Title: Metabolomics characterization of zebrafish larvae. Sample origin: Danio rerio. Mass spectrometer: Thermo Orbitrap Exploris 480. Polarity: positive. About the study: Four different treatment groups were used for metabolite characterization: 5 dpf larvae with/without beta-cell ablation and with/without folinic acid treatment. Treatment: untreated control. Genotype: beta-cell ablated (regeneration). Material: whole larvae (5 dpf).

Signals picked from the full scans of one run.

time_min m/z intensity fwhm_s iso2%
4.67 265.075 8.5e4 27 -
4.68 278.072 8.3e4 13 -
4.69 224.078 7.0e5 24 -
4.69 766.537 6.2e5 31 -
4.69 713.560 5.4e5 20 13
4.69 762.506 3.6e5 29 -
4.69 89.396 2.8e5 22 -
4.69 177.048 1.4e5 80 -
4.69 236.058 1.1e5 9 -
4.69 846.565 9.3e4 25 -
4.69 608.465 8.8e4 18 -
4.70 812.520 3.6e5 65 -
4.70 198.059 3.5e5 18 -
4.70 816.553 2.9e5 27 -
4.70 191.048 2.8e5 20 -
4.70 211.095 1.8e5 22 -
4.70 728.523 1.4e5 18 -
4.70 883.597 1.1e5 41 -
4.70 92.398 8.6e4 7 -
4.72 322.097 1.2e5 21 -
4.72 274.274 1.2e5 12 -
4.72 701.560 9.8e4 18 -
4.72 788.564 9.6e4 16 -
4.74 352.116 1.2e5 29 -
4.75 341.157 2.8e5 30 -
4.76 92.398 1.1e5 3 -
4.76 365.128 8.9e4 24 -
4.78 236.128 1.1e5 26 -
4.80 351.112 6.7e5 36 -
4.80 839.541 4.6e5 33 -
4.80 767.541 2.8e5 32 -
4.80 86.729 1.7e5 15 -
4.80 817.557 1.5e5 29 -
4.80 274.176 1.4e5 19 -
4.81 124.087 3.4e5 3 -
4.81 101.071 2.4e5 3 -
4.81 690.562 2.0e5 19 -
4.81 734.577 1.8e5 27 -
4.81 92.398 1.5e5 3 -
4.81 156.102 1.4e5 16 -
4.81 738.544 8.3e4 24 -
4.82 354.152 8.3e4 18 -
4.83 202.107 1.2e5 25 -
4.85 283.124 7.1e5 25 -
4.85 776.559 5.7e5 33 -
4.85 882.591 3.8e5 31 -
4.85 265.155 3.1e5 16 -
4.85 174.112 1.3e5 14 -
4.85 678.507 1.1e5 29 -
4.85 156.049 9.1e4 18 -
4.85 663.454 9.0e4 42 -
4.85 735.580 8.3e4 26 -
4.86 689.560 3.5e5 24 -
4.86 86.840 8.3e4 16 -
4.89 143.081 2.5e5 21 -
4.90 566.428 4.1e5 49 -
4.90 161.092 1.6e5 18 -
4.90 326.146 7.7e4 23 -
4.92 334.125 2.4e5 30 -
4.92 89.620 1.8e5 12 -
4.93 310.274 3.2e5 13 -
4.93 178.107 1.7e5 20 -
4.93 240.109 1.4e5 22 -
4.93 86.840 9.3e4 3 -
4.95 124.087 6.3e5 3 -
4.95 98.071 5.5e5 5 -
4.95 85.076 3.0e5 3 -
4.97 872.580 1.7e5 34 -
4.97 89.731 1.1e5 4 -
4.97 540.832 9.4e4 24 -
4.97 719.585 9.1e4 21 -
4.98 92.286 5.1e5 33 -
4.98 326.075 4.7e5 35 -
4.98 567.431 1.5e5 42 -
4.98 235.119 8.9e4 21 -
4.99 166.072 2.9e5 18 -
4.99 246.189 2.9e5 20 -
4.99 295.165 1.9e5 25 -
4.99 496.304 1.1e5 14 -
5.03 78.176 1.1e5 8 -
5.05 280.104 6.9e5 32 -
5.05 340.173 3.8e5 19 -
5.05 92.398 2.6e5 26 -
5.05 259.220 2.2e5 18 -
5.05 718.583 2.1e5 31 -
5.05 89.731 1.4e5 5 -
5.05 705.527 1.3e5 43 -
5.05 518.819 9.8e4 6 -
5.06 270.106 1.5e5 61 -
5.08 304.102 3.2e5 29 -
5.09 540.331 1.7e5 25 -
5.10 239.248 9.6e4 16 -
5.11 704.523 2.5e5 45 -
5.11 298.096 1.7e5 39 -
5.11 873.584 1.0e5 29 -
5.12 86.729 3.6e5 18 -
5.12 300.290 2.1e5 16 -
5.12 606.370 2.0e5 30 -
5.12 282.279 1.6e5 13 -
5.12 89.731 1.5e5 5 -
5.12 812.580 7.7e4 27 -
5.16 124.087 1.9e5 3 -
5.16 101.071 1.9e5 3 -
5.17 145.060 2.3e5 19 -
5.17 562.343 2.0e5 18 -
5.17 145.067 8.9e4 18 -
5.18 272.101 1.9e5 14 -
5.18 299.096 8.4e4 26 -
5.18 719.573 8.4e4 18 -
5.19 80.037 2.5e5 284 -
5.19 765.563 2.4e5 45 -
5.19 182.104 2.4e5 20 -
5.19 282.102 2.3e5 14 -
5.19 584.356 1.8e5 35 -
5.19 78.287 8.0e4 12 -
5.20 168.088 1.1e5 20 -
5.22 195.099 1.2e5 23 -
5.23 137.039 3.2e5 15 -
5.23 304.071 1.1e5 7 -
5.23 139.050 1.0e5 13 -
5.23 291.094 8.6e4 16 -
5.24 168.033 3.2e5 18 -
5.24 175.002 3.0e5 16 -
5.24 628.885 1.4e5 16 -
5.24 742.539 1.3e5 35 -
5.24 606.871 1.2e5 24 -
5.24 319.246 9.8e4 19 -
5.25 295.066 1.7e5 12 -
5.25 727.574 1.0e5 22 -
5.26 82.053 4.2e5 54 -
5.26 281.085 1.2e5 13 -
5.26 562.845 9.2e4 15 -
5.26 806.668 8.7e4 3 -
5.27 138.043 6.5e5 21 -
5.27 78.287 9.2e4 4 -
5.28 304.300 3.9e5 18 -
5.28 182.048 1.8e5 11 -
5.29 145.053 5.4e5 22 -
5.29 764.559 4.8e5 43 -
5.29 89.731 2.3e5 12 -
5.29 584.859 1.3e5 26 -
5.31 316.223 2.4e5 16 -
5.31 144.044 1.6e5 18 -
5.31 193.163 9.1e4 12 -
5.31 815.541 8.5e4 28 -
5.33 202.144 2.6e5 26 -
5.33 137.037 1.3e5 18 -
5.34 137.053 3.6e5 11 -
5.34 650.897 1.6e5 16 -
5.34 432.137 1.4e5 14 -
5.35 137.050 7.4e5 7 -
5.35 305.303 1.1e5 17 -
5.36 319.085 1.8e5 16 -
5.36 591.191 1.2e5 6 -
5.39 237.075 5.4e5 24 -
5.40 731.542 4.2e5 43 -
5.40 86.840 3.6e5 15 -
5.40 263.142 3.5e5 18 -
5.40 137.039 2.5e5 13 -
5.40 628.383 2.3e5 6 -
5.40 334.055 1.8e5 22 -
5.41 372.117 1.6e5 13 -
5.43 814.537 1.3e5 24 -
5.43 672.911 1.2e5 8 -
5.44 780.519 5.9e5 9 -
5.44 78.176 3.1e5 28 -
5.44 650.396 1.8e5 24 -
5.44 195.070 1.6e5 16 -
5.44 806.669 1.4e5 9 -
5.44 716.523 1.3e5 40 -
5.45 856.583 7.2e5 68 27
5.45 85.076 2.8e5 5 -
5.45 198.155 1.5e5 19 -
5.45 839.609 1.4e5 13 -
5.46 672.409 1.8e5 20 -
5.46 184.073 1.2e5 36 -
5.46 260.161 1.1e5 15 -
5.46 193.060 9.8e4 15 -
5.47 555.167 1.6e5 16 -
5.47 92.286 8.9e4 9 -
5.49 238.073 3.6e5 21 -
5.49 374.132 1.6e5 12 -
5.49 300.095 1.5e5 11 -
5.49 236.058 1.1e5 17 -
5.50 533.185 3.6e5 20 -
5.50 780.460 2.0e5 37 -
5.50 676.499 8.1e4 26 -
5.50 327.141 7.7e4 28 -
5.51 288.142 1.6e5 21 -
5.51 738.447 1.0e5 9 -
5.51 479.345 8.5e4 27 -
5.51 797.587 7.9e4 9 -
5.51 700.573 7.9e4 5 -
5.52 193.091 1.8e5 20 -
5.52 86.839 1.0e5 22 -
5.52 632.473 8.4e4 9 -
5.52 769.557 7.8e4 40 -
5.53 896.631 8.3e4 20 -
5.54 238.081 7.2e5 20 -
5.54 694.423 1.5e5 5 -
5.54 692.523 1.3e5 25 -
5.55 218.067 1.4e5 22 -
5.55 237.123 1.4e5 18 -
5.55 236.098 9.1e4 6 -
5.56 188.092 2.0e5 21 -
5.56 258.060 1.4e5 11 -
5.58 738.507 7.2e5 36 -
5.58 221.086 2.9e5 24 -
5.58 802.535 2.4e5 45 -
5.58 86.727 2.3e5 37 -
5.58 257.113 1.9e5 22 -
5.58 768.551 1.6e5 99 -
5.58 796.581 1.3e5 46 -
5.58 283.151 1.1e5 23 -
5.59 819.572 5.6e5 43 -
5.59 86.840 5.0e5 26 -
5.59 838.606 1.9e5 36 -
5.59 84.062 8.2e4 18 -
5.60 716.435 8.6e4 29 -
5.60 258.109 8.3e4 22 -
5.60 164.047 7.6e4 4 -
5.61 276.050 4.1e5 26 -
5.61 302.207 3.3e5 17 -
5.61 476.183 3.2e5 18 -
5.61 238.118 2.1e5 19 -
5.61 803.539 1.6e5 30 -
5.61 459.148 1.2e5 19 -
5.61 738.446 1.0e5 10 -
5.61 178.072 8.2e4 17 -
5.62 497.162 3.3e5 20 -
5.62 101.071 2.4e5 3 -
5.63 523.371 8.2e4 24 -
5.64 401.143 2.5e5 19 -
5.64 273.121 2.0e5 24 -
5.64 772.528 9.2e4 19 -
5.64 195.075 9.0e4 18 -
5.64 694.923 8.6e4 34 -
5.65 240.080 6.3e5 36 -
5.65 268.104 5.2e5 28 -
5.65 283.123 3.9e5 26 -
5.65 174.065 8.6e4 28 -
5.65 221.080 7.8e4 26 -
5.65 267.134 7.7e4 14 -
5.67 82.053 4.7e5 22 -
5.67 238.123 1.4e5 9 -
5.67 239.113 7.7e4 8 -
5.68 740.518 1.1e5 31 -
5.68 797.586 7.9e4 14 -
5.69 164.048 1.0e5 16 -
5.69 277.103 9.1e4 28 -
5.69 817.649 8.2e4 26 -
5.70 278.106 5.5e5 24 -
5.70 791.579 4.2e5 58 -
5.70 78.176 1.5e5 7 -
5.70 562.343 1.1e5 10 -
5.70 194.104 8.6e4 22 -
5.70 84.062 8.3e4 3 -
5.70 241.084 8.0e4 26 -
5.71 296.146 2.5e5 22 -
5.71 167.076 1.2e5 16 -
5.71 351.152 8.4e4 16 -
5.74 89.618 2.0e5 31 -
5.74 84.062 8.0e4 3 -
5.74 296.169 7.7e4 12 -
5.76 86.953 9.6e4 9 -
5.78 327.106 1.2e5 16 -
5.79 295.165 3.4e5 19 -
5.79 124.087 1.8e5 3 -
5.79 816.591 1.0e5 7 -
5.79 164.066 9.2e4 15 -
5.79 761.585 7.9e4 38 -
5.80 175.144 8.2e4 11 -
5.80 164.064 8.2e4 10 -
5.81 165.054 2.3e5 26 -
5.81 329.080 8.2e4 17 -
5.82 784.578 6.2e5 43 -
5.82 174.059 2.5e5 28 -
5.82 92.510 1.1e5 33 -
5.82 86.953 1.1e5 6 -
5.82 78.176 1.1e5 9 -
5.82 501.359 1.0e5 26 -
5.83 759.573 7.5e5 38 -
5.83 834.592 6.9e5 48 -
5.83 718.538 3.4e5 35 -
5.83 121.076 1.5e5 11 -
5.83 750.537 1.4e5 41 -
5.83 807.474 1.1e5 41 -
5.83 874.595 9.4e4 24 -
5.83 662.484 7.6e4 26 -
5.85 790.536 3.0e5 60 -
5.85 189.070 2.2e5 17 -
5.85 806.442 8.6e4 33 -
5.86 85.076 4.7e5 3 -
5.87 770.569 1.2e5 43 -
5.88 210.049 2.2e5 19 -
5.89 791.540 1.6e5 45 -
5.90 706.593 5.1e5 22 -
5.90 792.589 3.6e5 35 -
5.90 86.953 1.0e5 5 -
5.90 235.111 8.3e4 9 -
5.91 778.573 2.5e5 37 -
5.91 760.578 2.4e5 41 -
5.91 89.843 1.4e5 22 -
5.91 719.542 1.3e5 32 -
5.91 92.510 1.0e5 6 -
5.92 165.087 7.3e5 18 -
5.92 822.599 4.6e5 54 -
5.92 733.558 4.3e5 39 -
5.92 186.039 3.0e5 33 -
5.92 795.571 2.8e5 53 -
5.94 127.087 1.9e5 10 -
5.95 749.531 1.7e5 37 -
5.95 224.042 1.1e5 12 -
5.96 722.512 2.3e5 35 -
5.96 111.092 1.0e5 13 -
5.97 866.624 1.5e5 37 -
5.97 746.567 1.1e5 41 -
5.98 171.113 2.3e5 14 -
5.98 82.048 1.4e5 37 -
5.99 813.685 8.1e4 23 -
6.00 89.731 6.3e5 41 -
6.00 238.057 4.3e5 12 -
6.00 744.554 4.0e5 29 -
6.00 717.591 3.6e5 12 15
6.00 748.528 3.5e5 47 -
6.00 707.543 2.8e5 33 -
6.00 766.574 2.8e5 39 -
6.00 823.603 2.6e5 42 -
6.00 810.585 2.5e5 45 -
6.00 793.596 1.6e5 33 -
6.00 723.515 1.3e5 25 -
6.00 92.510 1.1e5 14 -
6.00 122.081 9.6e4 19 -
6.00 84.948 8.8e4 21 -
6.02 794.566 5.9e5 66 -
6.03 346.332 1.3e5 47 -
6.06 260.186 3.0e5 31 -
6.06 278.089 2.2e5 7 -
6.07 706.539 6.0e5 36 -
6.07 245.095 1.5e5 15 -
6.07 731.606 1.0e5 15 -
6.07 84.948 8.2e4 4 -
6.08 806.471 2.4e5 53 -
6.09 828.551 5.3e5 23 -
6.09 864.623 4.9e5 24 -
6.09 202.071 2.7e5 20 -
6.09 700.572 1.5e5 36 -
6.09 89.843 1.4e5 9 -
6.09 844.526 7.9e4 14 -
6.11 276.127 5.2e5 8 -
6.11 82.053 4.3e5 29 -
6.11 294.155 7.7e4 27 -
6.13 284.122 3.7e5 19 -
6.13 318.081 3.4e5 7 -
6.13 274.201 1.4e5 10 -
6.13 246.096 1.4e5 11 -
6.15 806.491 2.8e5 38 -
6.15 141.999 2.6e5 7 -
6.15 142.086 7.6e4 5 -
6.16 178.053 3.8e5 22 -
6.16 160.043 1.6e5 15 -
6.16 89.843 9.4e4 12 -
6.16 155.054 7.8e4 5 -
6.17 526.153 1.7e5 5 -
6.17 169.067 1.0e5 4 -
6.17 195.122 7.6e4 44 -
6.19 166.086 2.5e5 10 -
6.19 539.248 1.6e5 3 -
6.19 541.264 1.5e5 5 -
6.19 302.305 1.4e5 10 -
6.19 215.062 1.3e5 5 -
6.19 170.075 1.1e5 7 -
6.19 578.338 8.2e4 5 -
6.20 252.128 6.8e5 3 -
6.20 402.234 6.3e5 5 -
6.20 244.201 6.1e5 7 -
6.20 184.097 5.8e5 4 -
6.20 124.087 4.4e5 3 -
6.20 228.138 4.2e5 3 -
6.20 212.135 4.1e5 3 -
6.20 446.260 4.1e5 4 -
6.20 447.151 3.9e5 5 -
6.20 490.286 2.6e5 4 -
6.20 221.116 2.3e5 3 -
6.20 363.163 2.1e5 3 -
6.20 534.312 1.7e5 3 -
6.20 326.378 1.6e5 5 -
6.20 232.149 1.5e5 3 -
6.20 194.124 1.5e5 3 -
6.20 330.166 1.4e5 5 -
6.20 88.022 1.3e5 5 -
6.20 90.055 1.2e5 3 -
6.20 366.133 1.1e5 3 -
6.20 164.038 1.1e5 5 -
6.20 251.124 1.0e5 3 -
6.20 412.165 9.4e4 3 -
6.20 386.239 8.2e4 3 -
6.20 99.055 8.1e4 16 -
6.20 446.138 7.7e4 3 -
6.21 297.154 6.5e5 3 -
